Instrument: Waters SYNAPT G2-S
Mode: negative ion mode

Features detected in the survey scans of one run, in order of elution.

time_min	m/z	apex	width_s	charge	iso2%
3.78	616.275	4.2e2	4	-	-
3.78	583.014	3.9e2	4	-	-
3.78	459.932	3.3e2	4	-	-
3.78	473.073	3.3e2	3	-	-
3.78	461.109	2.8e2	4	-	-
3.78	244.155	2.7e2	14	-	-
3.80	271.062	3.8e3	4	1	-
3.80	674.151	1.7e3	3	-	-
3.80	567.043	1.7e3	5	1	-
3.80	557.135	1.2e3	29	1	-
3.80	339.991	9.6e2	5	-	-
3.80	895.198	6.7e2	4	-	-
3.80	625.145	5.2e2	7	1	-
3.80	445.104	4.4e2	5	-	-
3.80	385.987	4.1e2	6	-	-
3.80	313.094	3.8e2	4	-	-
3.80	385.185	3.5e2	4	-	-
3.80	259.028	3.4e2	29	-	-
3.80	171.102	3.4e2	11	-	-
3.80	383.018	3.3e2	15	-	-
3.80	347.173	3.3e2	7	-	-
3.80	444.193	3.1e2	11	-	-
3.80	285.008	3.0e2	25	-	-
3.80	260.873	2.9e2	6	-	-
3.80	509.170	2.7e2	6	-	-
3.82	379.214	3.4e3	4	-	-
3.82	644.178	1.8e3	4	1	-
3.82	253.119	1.6e3	4	-	-
3.82	193.035	1.4e3	5	-	-
3.82	272.055	1.1e3	6	-	-
3.82	271.119	7.9e2	3	-	-
3.82	469.076	7.5e2	4	-	-
3.82	323.061	5.7e2	15	-	-
3.82	645.115	4.3e2	6	-	-
3.82	513.075	4.2e2	10	-	-
3.82	227.129	3.9e2	6	-	-
3.82	383.009	3.7e2	16	-	-
3.82	403.160	3.1e2	10	-	-
3.83	547.146	1.9e3	6	1	-
3.83	269.140	1.1e3	4	-	-
